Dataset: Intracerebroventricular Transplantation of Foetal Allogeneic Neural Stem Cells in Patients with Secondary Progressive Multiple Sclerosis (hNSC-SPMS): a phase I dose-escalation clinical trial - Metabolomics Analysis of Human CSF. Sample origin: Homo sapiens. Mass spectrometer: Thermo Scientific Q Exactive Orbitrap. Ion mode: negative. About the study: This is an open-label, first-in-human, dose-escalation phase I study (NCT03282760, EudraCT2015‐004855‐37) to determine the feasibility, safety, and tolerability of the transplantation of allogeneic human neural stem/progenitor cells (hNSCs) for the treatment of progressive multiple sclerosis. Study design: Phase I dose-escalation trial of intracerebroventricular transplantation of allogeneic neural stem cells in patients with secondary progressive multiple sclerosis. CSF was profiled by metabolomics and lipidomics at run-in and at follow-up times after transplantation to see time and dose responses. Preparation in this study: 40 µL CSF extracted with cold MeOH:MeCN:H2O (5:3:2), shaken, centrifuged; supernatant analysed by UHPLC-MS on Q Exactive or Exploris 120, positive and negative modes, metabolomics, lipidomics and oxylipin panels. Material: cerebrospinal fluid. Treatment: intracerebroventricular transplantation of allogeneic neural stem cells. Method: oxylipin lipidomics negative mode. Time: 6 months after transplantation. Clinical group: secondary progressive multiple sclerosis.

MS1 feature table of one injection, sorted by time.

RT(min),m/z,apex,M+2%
3.11,427.0325,3.5e4,-
3.11,433.0495,2.7e4,-
3.11,359.0223,2.4e4,-
3.12,239.0922,3.0e5,-
3.12,195.1021,9.2e4,-
3.12,261.0746,4.6e4,-
3.14,249.1132,5.2e4,-
3.15,256.1919,1.5e5,-
3.15,267.0724,2.5e4,-
3.16,221.1180,1.1e5,-
3.16,289.1059,3.6e4,-
3.16,210.1496,2.0e4,-
3.18,127.0388,2.5e4,-
3.18,259.1188,2.0e4,-
3.20,195.1385,3.2e4,-
3.20,223.3759,2.1e4,-
3.21,215.1649,7.2e4,-
3.22,209.1543,1.8e5,-
3.22,253.1445,9.5e4,-
3.22,315.1814,8.5e4,-
3.22,321.1321,3.0e4,-
3.23,324.2181,7.3e4,-
3.26,427.0326,3.2e4,-
3.26,271.1916,2.7e4,-
3.26,288.9367,2.1e4,-
3.27,193.0864,1.1e5,-
3.27,255.0545,4.7e4,-
3.27,301.0235,4.6e4,-
3.27,178.9483,2.5e4,-
3.27,256.2363,2.4e4,-
3.27,300.0256,7.1e4,-
3.27,292.0153,5.9e4,-
3.27,296.5114,3.9e4,-
3.27,463.9569,3.4e4,-
3.27,383.0328,2.7e4,-
3.27,316.4457,2.4e4,-
3.27,405.0275,2.2e4,-
3.28,300.0428,2.4e5,-
3.28,316.0570,1.9e5,-
3.28,403.9458,1.3e5,47
3.28,419.9604,1.0e5,-
3.28,301.0406,9.8e4,-
3.28,686.0125,9.7e4,36
3.28,413.9748,9.7e4,-
3.28,371.9753,9.1e4,-
3.28,434.9911,8.4e4,-
3.28,370.9773,8.2e4,-
3.28,321.0302,6.8e4,-
3.28,293.0129,4.7e4,-
3.28,215.0044,4.4e4,-
3.28,684.0353,4.4e4,-
3.28,297.5817,4.2e4,-
3.28,507.0312,4.0e4,-
3.28,453.0123,4.0e4,-
3.28,405.0894,4.0e4,-
3.28,369.1742,3.9e4,-
3.28,416.9621,3.6e4,-
3.28,282.9950,3.6e4,-
3.28,559.9967,3.5e4,-
3.28,393.0531,3.3e4,-
3.28,399.0101,3.3e4,-
3.28,368.9773,3.3e4,-
3.28,204.9400,3.2e4,-
3.28,744.1407,3.1e4,-
3.28,468.9767,2.9e4,-
3.28,438.9650,2.7e4,-
3.28,355.0289,2.5e4,-
3.28,415.0143,2.4e4,-
3.28,377.0042,2.3e4,-
3.28,359.0024,2.2e4,-
3.28,367.0342,2.1e4,-
3.28,283.0860,2.0e4,-
3.28,407.0687,3.0e5,11
3.28,385.0238,2.3e5,9
3.28,320.0327,2.1e5,-
3.28,287.0446,1.6e5,-
3.28,375.0245,1.5e5,12
3.28,301.0056,1.1e5,-
3.28,357.0145,9.3e4,-
3.28,421.0844,9.3e4,-
3.28,154.9463,8.4e4,-
3.28,272.9925,8.4e4,-
3.28,418.9621,8.1e4,-
3.28,227.9858,7.9e4,-
3.28,454.9813,7.2e4,-
3.28,527.0206,6.9e4,-
3.28,461.9598,6.1e4,-
3.28,420.9585,5.8e4,-
3.28,397.0032,5.6e4,-
3.28,245.9964,5.0e4,-
3.28,359.0215,4.8e4,-
3.28,561.9752,4.6e4,-
3.28,436.9703,4.6e4,-
3.28,228.9834,4.6e4,-
3.28,364.9313,4.4e4,-
3.28,385.0117,4.0e4,-
3.28,431.0308,3.9e4,-
3.28,317.6257,3.4e4,-
3.28,409.9317,3.0e4,-
3.28,487.9480,3.0e4,-
3.28,446.9946,3.0e4,-
3.28,210.9549,3.0e4,-
3.28,486.9499,2.8e4,-
3.28,359.0845,2.6e4,-
3.28,408.9332,2.5e4,-
3.28,405.0526,2.5e4,-
3.28,137.0264,2.5e4,-
3.28,433.0094,2.2e4,-
3.28,345.0317,2.2e4,-
3.28,226.0284,2.1e4,-
3.28,273.0982,2.0e4,-
3.29,227.1650,1.1e5,-
3.29,208.9751,7.3e4,-
3.29,400.9893,5.0e4,-
3.29,246.9942,4.5e4,-
3.29,435.0823,4.2e4,-
3.29,261.0986,2.9e4,-
3.29,431.1235,2.8e4,-
3.29,419.0512,2.0e4,-
3.30,372.0659,2.3e4,-
3.31,285.2071,3.1e4,-
3.31,447.0827,2.9e4,-
3.31,283.1919,2.5e4,-
3.32,191.1071,3.0e4,-
3.33,177.0913,3.2e4,-
3.35,268.1919,2.8e4,-
3.36,329.2336,2.0e5,-
3.36,324.2180,7.8e4,-
3.37,446.0851,6.1e4,-
3.37,390.0768,4.2e4,-
3.38,342.9820,1.2e5,-
3.39,355.0285,2.4e5,-
3.39,166.0430,1.5e5,-
3.39,307.0471,1.5e5,-
3.39,582.1413,1.4e5,-
3.39,150.0078,2.7e5,-
3.39,463.2342,1.7e5,-
3.39,158.9776,1.3e5,-
3.39,135.0462,1.0e5,-
3.39,381.9507,9.7e4,-
3.40,242.0382,2.6e5,-
3.40,224.6751,2.5e5,-
3.40,243.0353,2.4e5,-
3.40,206.9959,2.2e5,-
3.40,351.0340,1.5e5,-
3.40,284.0850,1.5e5,-
3.40,277.0336,1.4e5,-
3.40,114.9327,1.1e5,-
3.40,160.8918,8.8e4,-
3.40,224.6714,2.2e5,-
3.40,375.0241,1.6e5,-
3.40,357.0138,1.5e5,-
3.40,240.6652,1.2e5,-
3.40,143.0703,1.1e5,-
3.40,150.9875,9.5e4,-
3.40,145.0857,8.2e4,-
3.40,118.9609,7.2e4,-
3.41,221.0483,2.1e5,-
3.41,381.9664,1.4e5,-
3.41,146.9223,1.4e5,-
3.41,222.3180,1.2e5,-
3.41,530.0426,1.2e5,-
3.41,225.7566,1.1e5,-
3.41,192.9804,1.0e5,-
3.41,112.0390,8.1e4,-
3.41,239.6702,1.3e5,-
3.41,384.9499,1.1e5,-
3.42,307.0347,3.0e5,-
3.42,121.0283,1.3e5,-
3.42,203.0596,1.3e5,-
3.42,224.3754,1.1e5,-
3.42,581.1407,2.6e5,-
3.42,307.0469,1.0e5,-
3.42,121.0394,8.8e4,-
3.42,464.2372,8.2e4,-
3.42,340.9844,7.1e4,-
3.42,175.9586,5.9e4,-
3.43,656.1601,1.9e5,-
3.43,593.1226,1.1e5,-
3.43,485.9964,8.8e4,-
3.43,433.9643,5.6e4,-
3.43,373.9531,1.6e5,-
3.43,223.1176,1.3e5,-
3.43,339.9842,9.0e4,-
3.43,571.1114,6.7e4,-
3.43,383.9501,5.3e4,-
3.43,381.9868,4.5e4,-
3.43,164.8945,4.4e4,-
3.44,729.1787,1.0e5,-
3.44,382.0025,6.2e4,-
3.44,161.0446,5.8e4,-
3.44,127.0863,5.2e4,-
3.44,148.0506,3.5e4,-
3.44,657.1583,1.1e5,-
3.44,106.0397,8.3e4,-
3.44,265.1425,5.4e4,-
3.44,133.0395,4.2e4,-
3.44,431.1233,3.0e4,-
3.44,129.0181,2.3e4,-
3.45,243.1601,2.1e5,-
3.45,156.8938,6.8e4,-
3.45,745.1383,4.0e4,-
3.45,584.1390,3.8e4,-
3.45,185.0422,3.7e4,-
3.45,375.9500,6.6e4,-
3.45,573.1088,4.0e4,-
3.45,151.0502,3.8e4,-
3.45,127.0386,3.8e4,-
3.45,256.2358,3.2e4,-
3.45,183.1131,2.7e4,-
3.45,135.0551,2.7e4,-
3.46,216.1233,4.3e4,-
3.46,123.9007,3.3e4,-
3.46,144.0655,3.0e4,-
3.46,155.0703,2.8e4,-
3.46,376.0244,2.6e4,-
3.46,113.0594,2.6e4,-
3.46,506.9802,2.5e4,-
3.46,148.9790,2.2e4,-
3.46,223.3785,1.7e5,-
3.46,465.1102,6.8e4,-
3.46,363.9248,4.2e4,-
3.46,167.0816,4.1e4,-
3.46,166.9233,3.8e4,-
3.46,145.0607,3.6e4,-
3.46,165.0185,3.5e4,-
3.46,183.1020,3.2e4,-
3.46,113.0230,3.0e4,-
3.47,180.9725,7.6e4,-
3.47,730.1791,7.3e4,-
3.47,551.1477,5.4e4,-
3.47,192.9280,5.0e4,-
3.47,171.0654,2.8e4,-
3.47,194.0484,2.5e4,-
3.47,139.0501,2.4e4,-
3.47,135.0287,2.1e4,-
3.48,655.1598,2.9e5,-
3.48,303.9887,1.1e5,-
3.48,346.0540,7.0e4,-
3.48,494.1098,6.3e4,-
3.48,500.0902,4.3e4,-
3.48,285.1263,4.0e4,-
3.48,267.0724,3.5e4,-
3.48,356.0297,3.0e4,-
3.48,377.0215,2.2e4,-
3.48,183.1380,2.1e4,-
3.48,273.1707,1.9e4,-
3.48,645.1309,3.7e4,-
3.48,236.9118,2.6e4,-
3.48,180.9227,2.6e4,-
3.48,179.0705,2.5e4,-
3.48,134.8639,2.5e4,-
3.48,147.0553,2.4e4,-
3.48,659.1568,2.3e4,-
3.49,146.9222,7.2e4,-
3.49,283.1918,4.8e4,-
3.49,216.8535,3.6e4,-
3.49,285.0825,2.7e4,-
3.49,194.9234,2.4e4,-
3.49,323.8844,2.2e4,-
3.49,157.0496,2.8e4,-
3.49,358.0137,2.3e4,-
3.49,146.0812,2.0e4,-
3.50,595.1213,3.6e4,-
3.50,190.9277,2.4e4,-
3.50,247.1698,8.6e4,-
3.50,374.0448,5.4e4,-
3.50,743.1399,4.6e4,-
3.50,128.0341,4.5e4,-
3.50,199.9405,4.2e4,-
3.50,375.0419,3.8e4,-
3.50,356.2443,3.6e4,-
3.50,199.0972,3.4e4,-
3.50,102.9319,3.2e4,-
3.50,255.1219,2.6e4,-
3.50,190.0105,2.4e4,-
3.50,111.0550,2.3e4,-
3.50,137.0345,2.2e4,-
3.51,497.0928,1.6e5,-
3.51,270.2075,1.6e5,-
3.51,152.9775,3.8e4,-
3.51,653.1517,2.7e4,-
3.51,197.0927,2.4e4,-
3.51,234.9113,2.1e4,-
3.52,223.6770,3.7e4,-
3.52,279.9080,2.9e4,-
3.52,182.1176,1.9e4,-
3.52,222.6793,2.6e5,-
3.52,238.6726,1.2e5,-
3.52,235.9439,3.1e4,-
3.52,445.2963,2.8e4,-
3.52,102.9316,2.2e4,-
3.53,224.1654,9.7e4,-
3.53,146.9223,7.0e4,-
3.53,127.0387,2.9e4,-
3.53,443.2804,2.5e4,-
3.53,498.0933,6.7e4,-
3.53,227.1284,4.6e4,-
3.53,209.1176,2.2e4,-
3.54,222.9372,3.0e4,-
3.54,253.9549,2.2e4,-
3.54,264.0298,2.1e4,-
3.54,161.9611,2.0e4,-
3.55,647.1289,2.6e4,-
3.55,257.1034,2.1e4,-
3.55,132.0443,2.1e4,-
3.55,255.1347,1.9e4,-
3.56,289.9368,1.2e5,-
3.56,178.9769,5.6e4,-
3.56,376.0246,3.6e4,-
3.56,103.9188,2.7e4,-
3.56,206.9723,2.1e4,-
3.56,249.9780,1.4e5,-
3.56,235.9257,3.6e4,-
3.56,146.9376,3.5e4,-
3.56,124.0504,3.3e4,-
3.56,431.2648,3.3e4,-
3.56,195.1134,2.3e4,-
3.56,377.0215,2.0e4,-
3.57,223.3761,1.7e5,-
3.57,239.4457,8.1e4,-
3.57,118.9255,5.4e4,-
3.57,193.9258,5.4e4,-
3.57,222.6832,1.2e5,-
3.57,459.2027,9.5e4,-
3.57,238.6768,5.0e4,-
3.57,191.1071,4.5e4,-
3.57,309.1706,3.3e4,-
3.57,239.9031,2.2e4,-
3.58,351.0344,1.6e5,48
3.58,515.1216,8.9e4,-
3.58,211.1333,6.3e4,-
3.59,195.1384,1.4e5,-
3.59,405.0896,2.7e4,-
3.59,208.9758,2.6e4,-
3.59,267.9289,2.1e4,-
3.59,417.9808,1.9e4,-
3.59,229.1802,5.0e4,-
3.59,292.9950,3.1e4,-
3.59,209.1540,3.1e4,-
3.59,267.1605,2.9e4,-
3.59,222.9329,2.0e4,-
3.60,339.9191,2.0e4,-
3.60,317.0548,1.9e4,-
3.60,238.0776,1.9e4,-
3.60,315.0580,9.8e4,-
3.60,361.0635,5.4e4,-
3.60,243.0177,3.1e4,-
3.60,316.0574,2.3e4,-
3.60,207.1383,2.2e4,-
3.61,223.3756,2.0e5,10
3.61,239.4450,9.2e4,-
3.61,601.3232,8.1e4,-
3.61,222.6844,6.3e4,-
3.61,191.9464,2.6e4,-
3.62,221.0817,2.2e5,-
3.62,222.6792,1.3e5,-
3.62,325.2495,6.0e4,-
3.62,161.8931,4.0e4,-
3.62,430.3172,2.8e4,-
3.62,118.9255,5.0e4,-
3.62,223.1332,4.9e4,-
3.62,289.0692,3.1e4,-
3.62,151.0866,2.2e4,-
3.63,329.1760,5.7e4,-
3.63,419.0510,4.4e4,-
3.63,141.0546,2.2e4,-
3.63,513.2838,5.1e4,-
3.63,427.0322,2.7e4,-
3.63,481.2728,2.1e4,-
3.64,372.2388,2.2e4,-
3.65,449.1502,8.7e4,-
3.65,505.2081,6.1e4,-
3.65,150.0118,4.9e4,-
3.65,167.0192,1.5e5,-
3.65,187.0969,1.1e5,-
3.65,225.1127,7.0e4,-
3.65,286.0649,5.6e4,-
3.65,118.9256,4.8e4,-
3.65,287.0620,4.7e4,-
3.65,150.9878,3.9e4,-
3.65,251.1287,3.0e4,-
3.66,307.1166,4.7e4,-
3.66,136.8934,2.7e4,-
3.66,154.0625,2.5e4,-
3.66,194.0815,1.9e4,-
3.66,239.1285,2.5e5,-
3.66,249.1532,3.2e4,-
3.66,583.2563,3.0e4,-
3.66,167.1432,2.6e4,-
3.66,339.1815,2.3e4,-
3.67,199.1332,8.9e4,-
3.68,269.1312,5.6e4,-
3.70,451.0225,4.6e4,-
3.70,343.2125,2.0e4,-
3.70,407.2804,3.5e4,-
3.71,448.3070,7.0e4,-
3.71,501.2045,4.1e4,-
3.72,309.1708,1.3e5,-
3.72,116.9196,4.6e4,-
